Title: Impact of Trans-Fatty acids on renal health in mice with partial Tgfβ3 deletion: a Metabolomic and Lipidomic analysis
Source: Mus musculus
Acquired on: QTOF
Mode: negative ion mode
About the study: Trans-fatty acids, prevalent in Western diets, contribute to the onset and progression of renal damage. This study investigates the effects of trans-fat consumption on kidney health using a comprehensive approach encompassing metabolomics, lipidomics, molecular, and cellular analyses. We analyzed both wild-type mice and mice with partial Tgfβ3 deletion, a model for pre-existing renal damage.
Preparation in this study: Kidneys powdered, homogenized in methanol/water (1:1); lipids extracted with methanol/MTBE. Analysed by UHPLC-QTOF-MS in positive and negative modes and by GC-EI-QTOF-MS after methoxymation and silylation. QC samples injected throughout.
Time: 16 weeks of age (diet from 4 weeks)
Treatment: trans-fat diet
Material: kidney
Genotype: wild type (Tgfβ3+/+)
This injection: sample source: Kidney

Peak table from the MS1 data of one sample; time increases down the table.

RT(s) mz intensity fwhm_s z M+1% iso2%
1809 355.029 1.5e3 240 - - -
1809 225.026 1.4e3 173 - - -
1809 188.947 1.3e3 31 - - -
1810 324.886 1.1e3 109 - - -
1810 134.988 8.6e2 15 - - -
1811 154.991 1.1e3 14 - - -
1811 216.938 9.2e2 43 - - -
1811 368.978 8.4e2 5 - - -
1812 365.889 1.1e3 138 - - -
1812 1024.943 1.1e3 82 - - -
1812 473.284 8.4e2 30 - - -
1813 118.980 1.2e3 118 - - -
1813 266.151 9.3e2 28 - - -
1813 522.970 8.4e2 6 - - -
1814 146.961 2.2e3 35 - - -
1814 165.041 9.0e2 14 - - -
1814 989.931 8.5e2 14 - - -
1815 104.958 1.1e3 60 - - -
1815 255.009 9.1e2 30 - - -
1816 322.891 1.1e3 22 - - -
1816 654.978 9.0e2 107 - - -
1817 129.937 1.1e3 139 - - -
1817 227.968 1.0e3 16 - - -
1817 134.960 8.6e2 6 - - -
1817 105.014 8.4e2 19 - - -
1817 238.935 8.4e2 16 - - -
1819 138.907 1.1e3 17 - - -
1819 178.978 1.1e3 29 - - -
1819 134.988 9.4e2 15 - - -
1819 411.880 9.2e2 44 - - -
1819 93.036 8.9e2 13 - - -
1820 424.912 9.2e2 58 - - -
1820 203.941 9.1e2 22 - - -
1821 443.831 1.1e3 138 - - -
1822 269.130 8.5e2 15 - - -
1823 327.184 9.4e2 10 - - -
1824 94.921 1.1e3 36 - - -
1824 606.038 9.9e2 106 - - -
1824 147.940 8.6e2 12 - - -
1824 139.892 8.4e2 15 - - -
1824 379.156 8.3e2 9 - - -
1824 340.984 8.3e2 13 - - -
1825 254.933 1.8e3 221 - - -
1826 447.973 1.1e3 267 - - -
1826 140.996 1.0e3 13 - - -
1826 178.992 9.4e2 12 - - -
1826 227.967 8.7e2 8 - - -
1828 163.926 8.5e2 18 - - -
1829 299.934 1.4e3 118 - - -
1829 275.905 1.2e3 704 - - -
1829 204.956 1.2e3 28 - - -
1829 231.932 1.0e3 71 - - -
1829 333.135 8.3e2 10 - - -
1831 250.145 1.0e3 75 - - -
1831 147.011 8.4e2 15 - - -
1833 154.991 1.3e3 42 - - -
1834 338.874 2.2e3 698 - - -
1836 138.907 1.2e3 48 - - -
1836 370.002 1.1e3 100 - - -
1836 236.929 9.1e2 15 - - -
1836 176.909 8.8e2 40 - - -
1837 114.949 1.1e3 19 - - -
1837 322.887 9.6e2 13 - - -
1837 860.946 9.3e2 10 - - -
1837 163.978 8.6e2 14 - - -
1837 1046.942 8.3e2 21 - - -
1838 507.875 9.0e2 15 - - -
1839 146.961 2.1e3 10 - - -
1839 172.990 1.4e3 105 - - -
1839 134.961 9.5e2 14 - - -
1840 375.951 1.8e3 129 - - -
1840 99.945 1.4e3 107 - - -
1840 297.901 1.2e3 35 - - -
1841 110.980 2.9e3 278 - - -
1841 93.035 8.9e2 8 - - -
1843 95.953 9.8e2 31 - - -
1843 266.151 9.4e2 83 - - -
1843 870.948 8.3e2 27 - - -
1844 374.956 1.3e3 90 - - -
1844 131.969 9.3e2 37 - - -
1844 810.957 9.1e2 27 - - -
1845 86.953 1.2e3 257 - - -
1845 592.836 1.1e3 151 - - -
1845 422.970 1.0e3 20 - - -
1845 147.940 1.0e3 43 - - -
1846 291.884 8.7e2 19 - - -
1847 379.156 8.7e2 14 - - -
1848 134.987 8.6e2 21 - - -
1849 178.977 9.0e2 7 - - -
1850 522.967 1.0e3 112 - - -
1851 458.001 1.8e3 195 - - -
1851 939.936 1.2e3 307 - - -
1851 640.967 8.7e2 19 - - -
1852 521.991 9.0e2 51 - - -
1853 424.983 9.1e2 118 - - -
1854 160.989 2.9e3 122 - - -
1854 238.934 9.2e2 7 - - -
1855 219.951 8.9e2 8 - - -
1855 240.062 8.4e2 9 - - -
1857 294.990 1.8e3 151 - - -
